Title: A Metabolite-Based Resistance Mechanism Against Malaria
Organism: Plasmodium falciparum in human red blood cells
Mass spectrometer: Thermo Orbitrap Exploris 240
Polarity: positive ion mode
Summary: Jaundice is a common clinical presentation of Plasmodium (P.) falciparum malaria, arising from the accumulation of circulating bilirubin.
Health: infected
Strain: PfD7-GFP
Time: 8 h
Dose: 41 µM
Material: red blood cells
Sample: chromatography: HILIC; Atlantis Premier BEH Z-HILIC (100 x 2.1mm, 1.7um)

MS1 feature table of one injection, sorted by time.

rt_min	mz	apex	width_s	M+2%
16.95	723.288	3.9e5	5	-
16.95	805.529	2.9e5	29	-
16.95	887.292	2.6e5	10	-
16.95	836.222	2.4e5	7	-
16.95	889.467	1.8e5	15	-
16.95	886.351	1.7e5	12	-
16.95	845.663	1.7e5	6	-
16.95	839.272	1.4e5	4	-
16.96	797.737	2.9e5	6	-
16.96	838.275	2.9e5	10	-
16.96	888.998	2.6e5	10	-
16.96	839.108	2.4e5	9	-
16.96	891.411	2.1e5	14	-
16.96	802.576	1.9e5	10	-
16.96	837.497	1.8e5	6	-
16.96	756.700	1.4e5	11	-
16.96	758.150	1.4e5	4	-
16.98	800.049	4.0e5	17	-
16.98	779.426	3.3e5	14	-
16.98	889.645	3.2e5	19	-
16.98	894.466	3.2e5	6	-
16.98	793.840	2.4e5	21	-
16.98	805.741	2.2e5	4	-
16.98	758.000	2.1e5	6	-
16.98	896.642	1.9e5	18	-
16.98	837.050	1.7e5	6	-
16.98	845.885	1.7e5	10	-
16.98	721.001	1.6e5	6	-
16.99	799.052	4.8e5	6	-
16.99	796.474	3.7e5	19	-
16.99	840.165	3.1e5	23	-
16.99	843.274	2.5e5	17	-
16.99	801.417	2.4e5	7	-
16.99	896.761	2.0e5	13	-
16.99	896.407	1.7e5	9	-
16.99	889.116	1.6e5	10	-
16.99	885.411	1.4e5	6	-
17.01	800.314	3.7e5	32	-
17.01	794.209	3.4e5	10	-
17.01	800.208	3.2e5	19	-
17.01	858.338	2.0e5	9	-
17.01	754.297	1.8e5	12	-
17.01	760.099	1.8e5	5	-
17.01	890.293	1.4e5	4	-
17.02	794.946	3.6e5	16	-
17.02	838.108	3.1e5	9	-
17.02	887.881	2.5e5	10	-
17.02	837.274	2.4e5	12	-
17.02	765.352	1.5e5	11	-
17.02	893.821	1.4e5	6	-
17.02	74.060	1.4e5	46	-
17.02	882.409	1.2e5	8	-
17.04	889.999	4.5e5	22	-
17.04	887.173	2.4e5	9	-
17.04	688.548	2.0e5	9	-
17.04	839.943	2.0e5	9	-
17.04	882.688	1.7e5	8	-
17.05	721.049	3.8e5	9	-
17.05	723.240	2.5e5	26	-
17.05	760.398	2.1e5	8	-
17.05	836.388	1.7e5	5	-
17.05	795.314	1.6e5	12	-
17.05	795.210	1.6e5	9	-
17.05	98.968	1.3e5	26	-
17.07	759.602	5.6e5	10	-
17.07	844.274	3.6e5	18	-
17.07	805.582	2.7e5	10	-
17.07	888.352	1.8e5	9	-
17.07	765.454	1.8e5	8	-
17.09	796.369	5.8e5	23	-
17.09	840.888	3.6e5	22	-
17.09	841.945	3.6e5	6	-
17.09	755.048	3.0e5	11	-
17.09	799.892	2.6e5	15	-
17.09	721.478	2.6e5	28	-
17.09	837.164	2.6e5	33	-
17.09	845.996	2.2e5	8	-
17.09	801.259	2.1e5	6	-
17.09	721.574	2.0e5	18	-
17.09	836.330	1.9e5	7	-
17.09	801.049	1.6e5	6	-
17.10	798.999	4.1e5	10	-
17.10	796.632	2.8e5	13	-
17.10	758.051	2.4e5	9	-
17.10	795.263	2.4e5	7	-
17.10	756.351	2.3e5	13	-
17.10	755.099	2.2e5	11	-
17.10	857.168	2.2e5	25	-
17.10	759.800	2.1e5	16	-
17.10	890.176	2.0e5	9	-
17.10	836.996	1.8e5	7	-
17.10	836.276	1.6e5	17	-
17.10	801.470	1.6e5	11	-
17.10	849.221	1.5e5	10	-
17.10	186.981	1.3e5	47	-
17.12	890.352	4.2e5	27	-
17.12	894.172	2.8e5	17	-
17.12	795.102	2.3e5	6	-
17.12	882.632	2.2e5	13	-
17.12	839.166	2.1e5	24	-
17.12	888.410	2.1e5	16	-
17.12	796.527	2.1e5	6	-
17.13	721.383	5.6e5	13	-
17.13	844.609	4.3e5	6	-
17.13	894.112	3.6e5	29	-
17.13	779.518	3.5e5	24	-
17.13	796.053	3.5e5	9	-
17.13	844.164	3.3e5	12	-
17.13	794.788	3.1e5	40	-
17.13	885.524	2.9e5	19	-
17.13	838.331	2.8e5	11	-
17.13	93.470	2.3e5	40	-
17.13	793.945	2.2e5	28	-
17.13	88.562	2.2e5	36	-
17.13	88.574	1.9e5	37	-
17.13	802.523	1.6e5	15	-
17.13	839.277	1.6e5	10	-
17.13	805.846	1.5e5	20	-
17.13	846.607	1.5e5	9	-
17.13	846.052	1.4e5	13	-
17.13	88.550	1.3e5	23	-
17.13	813.320	1.2e5	7	-
17.13	894.996	1.1e5	8	-
17.15	798.368	5.5e5	6	-
17.15	850.336	4.7e5	5	-
17.15	796.737	3.9e5	38	-
17.15	844.330	3.5e5	8	-
17.15	794.632	3.4e5	8	-
17.15	793.998	3.4e5	19	-
17.15	894.407	3.3e5	20	-
17.15	846.885	3.1e5	24	-
17.15	184.985	2.9e5	269	-
17.15	858.226	2.7e5	7	-
17.15	893.877	2.5e5	12	-
17.15	760.248	2.2e5	10	-
17.15	93.494	2.2e5	39	-
17.15	896.291	2.2e5	27	-
17.15	88.568	2.1e5	34	-
17.15	888.939	2.1e5	24	-
17.15	839.888	2.1e5	21	-
17.15	136.061	1.3e5	19	-
17.16	843.387	5.0e5	24	-
17.16	888.115	3.9e5	21	-
17.16	839.720	2.9e5	17	-
17.16	887.408	2.7e5	21	-
17.16	805.792	2.3e5	31	-
17.16	840.832	2.3e5	17	-
17.16	887.291	2.3e5	17	-
17.16	887.586	2.2e5	21	-
17.16	886.585	1.9e5	7	-
17.16	795.420	1.9e5	31	-
17.16	793.367	1.7e5	19	-
17.16	756.901	1.6e5	6	-
17.16	836.776	1.5e5	8	-
17.18	723.193	4.9e5	5	-
17.18	798.421	4.8e5	8	-
17.18	723.383	3.6e5	10	-
17.18	894.053	3.4e5	4	-
17.18	894.582	2.6e5	10	-
17.18	756.449	2.5e5	27	-
17.18	779.791	2.3e5	21	-
17.18	779.426	2.0e5	20	-
17.18	885.798	1.8e5	38	-
17.18	88.586	1.7e5	28	-
17.19	756.500	3.1e5	16	-
17.19	844.995	2.7e5	15	-
17.19	757.802	2.6e5	6	-
17.19	795.526	2.4e5	13	-
17.19	887.232	2.1e5	38	-
17.19	850.113	2.1e5	13	-
17.19	760.048	1.9e5	17	-
17.19	892.588	1.5e5	8	-
17.19	801.364	1.5e5	4	-
17.19	131.118	1.2e5	75	-
17.21	844.440	4.3e5	8	-
17.21	891.529	3.6e5	7	-
17.21	800.102	3.0e5	13	-
17.21	795.999	3.0e5	36	-
17.21	721.525	2.9e5	29	-
17.21	888.469	2.3e5	36	-
17.21	882.577	2.0e5	14	-
17.22	857.569	3.5e5	28	-
17.22	797.633	3.2e5	23	-
17.22	756.600	2.4e5	13	-
17.22	800.576	2.3e5	15	-
17.22	886.352	2.1e5	9	-
17.22	896.466	1.9e5	28	-
17.24	843.331	3.8e5	16	-
17.24	759.702	3.4e5	15	-
17.24	805.635	2.9e5	15	-
17.24	64.016	2.8e5	98	-
17.24	798.632	2.8e5	17	-
17.24	794.262	2.6e5	18	-
17.24	759.100	2.5e5	9	-
17.24	794.472	2.4e5	13	-
17.24	837.275	2.2e5	8	-
17.24	858.337	2.0e5	11	-
17.24	845.108	1.9e5	13	-
17.24	93.501	1.7e5	35	-
17.25	799.105	5.1e5	12	-
17.25	888.174	4.9e5	6	-
17.25	721.144	4.3e5	5	-
17.25	887.998	4.1e5	10	-
17.25	842.055	4.0e5	13	-
17.25	857.469	4.0e5	10	-
17.25	758.501	3.9e5	11	-
17.25	844.219	3.1e5	19	-
17.25	794.102	3.0e5	7	-
17.25	885.577	3.0e5	27	-
17.25	794.737	3.0e5	36	-
17.25	799.892	2.8e5	7	-
17.25	721.097	2.8e5	9	-
17.25	894.231	2.7e5	33	-
17.25	888.057	2.7e5	26	-
17.25	857.669	2.4e5	33	-
17.25	795.209	2.2e5	8	-
17.25	889.234	2.1e5	21	-
17.25	796.579	2.0e5	11	-
17.25	886.410	2.0e5	15	-
17.25	756.550	1.9e5	6	-
17.25	756.301	1.8e5	10	-
17.25	98.974	1.7e5	19	-
17.25	813.110	1.7e5	5	-
17.25	857.769	1.6e5	15	-
17.25	847.107	1.5e5	12	-
17.27	840.555	5.8e5	29	-
17.27	794.946	3.2e5	15	-
17.27	760.499	3.2e5	9	-
17.27	889.528	2.9e5	18	-
17.27	794.050	2.9e5	11	-
17.27	892.939	2.7e5	14	-
17.27	846.721	2.1e5	13	-
17.27	893.588	2.0e5	14	-
17.27	850.615	1.8e5	10	-
17.27	896.525	1.7e5	23	-
17.27	98.961	1.2e5	18	-
17.27	93.457	1.1e5	15	-
17.28	844.829	5.3e5	6	-
17.28	894.290	4.5e5	5	-
17.28	844.662	4.4e5	7	-
17.28	723.288	4.1e5	17	-
17.28	757.702	3.9e5	13	-
17.28	793.207	3.6e5	5	-
17.28	723.479	3.1e5	8	-
17.28	838.276	2.9e5	12	-
17.28	805.583	2.8e5	6	-
17.28	798.369	2.7e5	7	-
17.28	846.831	2.6e5	27	-
17.28	688.502	2.5e5	24	-
17.28	90.055	2.5e5	347	-
17.28	850.503	2.3e5	35	-
17.28	858.282	2.3e5	39	-
17.28	190.979	2.1e5	46	-
17.28	793.893	2.0e5	5	-
17.28	88.556	2.0e5	35	-
17.28	794.999	2.0e5	10	-
17.28	849.273	1.9e5	9	-
17.28	794.156	1.8e5	9	-
17.28	225.126	1.6e5	42	-
17.28	882.353	1.2e5	10	-
17.28	151.096	1.2e5	45	-
17.30	759.301	5.5e5	16	-
17.30	894.348	3.4e5	17	-
17.30	836.331	2.6e5	8	-
17.30	837.219	2.3e5	10	-
17.30	798.788	2.0e5	10	-
17.30	895.467	1.8e5	12	-
17.30	844.272	1.8e5	6	-
17.30	802.312	1.7e5	6	-
17.30	800.683	1.5e5	9	-
17.30	758.001	1.5e5	8	-
17.30	98.988	1.4e5	8	-
17.32	839.109	3.3e5	13	-
17.32	759.150	3.2e5	9	-
17.32	837.443	3.0e5	9	-
17.32	837.333	2.9e5	12	-
17.32	887.937	2.4e5	30	-
17.32	885.633	2.3e5	11	-
17.32	889.294	2.2e5	8	-
17.32	798.946	1.9e5	21	-
17.32	896.645	1.8e5	7	-
17.32	805.423	1.7e5	12	-
17.32	714.725	1.6e5	7	-
17.32	885.410	1.5e5	18	-
17.32	839.833	1.4e5	11	-
17.32	760.099	1.1e5	6	-
17.33	886.290	2.4e5	10	-
17.33	896.407	2.3e5	7	-
17.33	795.315	2.1e5	10	-
17.33	896.583	1.4e5	10	-
17.33	838.498	1.3e5	12	-
17.33	149.953	1.2e5	15	-
17.35	893.058	4.8e5	10	-
17.35	839.999	2.1e5	20	-
17.35	885.352	1.6e5	9	-
17.35	882.409	1.4e5	5	-
17.35	210.110	1.0e5	12	-
17.35	98.955	9.5e4	9	-
17.36	797.895	4.4e5	5	-
17.36	838.720	4.2e5	18	-
17.36	890.176	2.8e5	13	-
17.36	843.000	2.2e5	5	-
17.36	836.385	2.1e5	7	-
17.36	802.419	2.0e5	9	-
17.36	896.704	1.9e5	10	-
17.36	887.409	1.8e5	12	-
17.36	858.448	1.8e5	14	-
17.36	796.526	1.6e5	15	-
17.36	802.103	1.6e5	10	-
17.36	793.788	1.2e5	5	-
17.38	723.240	2.9e5	6	-
17.38	800.103	2.6e5	5	-
17.38	844.941	2.4e5	14	-
17.38	836.496	2.2e5	9	-
17.38	896.759	1.8e5	8	-
17.38	797.842	1.8e5	4	-
17.38	840.833	1.7e5	8	-
17.38	846.997	1.7e5	7	-
17.38	779.791	1.4e5	10	-
17.39	889.940	5.3e5	18	-
17.39	837.997	3.2e5	25	-
17.39	893.995	3.1e5	41	-
17.39	688.548	2.3e5	5	-
17.39	721.097	2.0e5	5	-
17.39	805.477	1.7e5	33	-
17.39	892.703	1.4e5	11	-
17.39	887.583	1.2e5	5	-
17.39	723.383	1.2e5	8	-
17.39	146.165	1.0e5	15	-
17.41	888.764	1.8e5	12	-
17.41	838.334	1.7e5	7	-
17.41	843.220	1.7e5	6	-
17.41	843.164	1.7e5	11	-
17.41	846.440	1.5e5	5	-
17.41	800.367	1.4e5	5	-
17.41	888.823	1.2e5	6	-
17.42	893.877	2.6e5	6	-
17.42	893.819	2.0e5	19	-
17.42	839.277	1.4e5	9	-
17.42	192.976	1.2e5	34	-
17.44	88.075	3.2e5	54	-
17.44	845.166	1.0e5	5	-
17.44	846.775	8.9e4	7	-
17.45	887.172	1.1e5	8	-
17.45	90.091	1.1e5	46	-
17.45	802.259	9.3e4	6	-
17.45	846.609	6.4e4	8	-
17.47	799.945	1.1e5	4	-
17.47	840.889	9.2e4	5	-
17.48	885.741	9.6e4	4	-
17.48	837.165	8.4e4	6	-
17.48	857.872	7.8e4	6	-
17.48	115.086	6.9e4	31	-
17.50	844.775	1.1e5	4	-
17.50	156.149	7.4e4	45	-
17.51	116.107	1.0e5	77	-
17.51	69.045	7.6e4	32	-
17.51	117.138	7.1e4	41	-
17.53	184.181	1.9e5	65	-
17.53	374.301	9.9e4	29	-
17.59	113.107	4.9e5	29	-
17.61	194.117	2.9e5	18	-
17.62	139.123	2.3e5	64	-
17.68	194.117	2.7e5	9	-
17.73	88.076	2.7e5	11	-
17.75	167.154	1.7e5	27	-
17.75	157.133	1.2e5	80	-
17.76	118.086	2.6e5	7	-
17.78	75.093	6.6e4	46	-
17.81	159.149	5.8e4	60	-
17.84	194.117	2.3e5	16	-
17.85	184.985	1.6e5	10	-
17.85	182.165	1.2e5	65	-
17.88	167.154	1.7e5	6	-
17.92	115.123	5.2e5	21	-
17.92	143.154	1.0e5	47	-
17.93	113.107	4.3e5	31	-
17.99	102.128	3.6e5	41	-
18.30	194.117	1.6e5	6	-
18.32	85.076	1.4e5	4	-
18.32	98.071	8.6e4	4	-
18.89	194.117	1.4e5	15	-
18.92	60.044	3.2e5	29	-
18.95	194.117	1.4e5	6	-
19.26	194.117	1.5e5	19	-
19.70	194.117	1.7e5	37	-
19.75	60.044	5.0e5	50	-
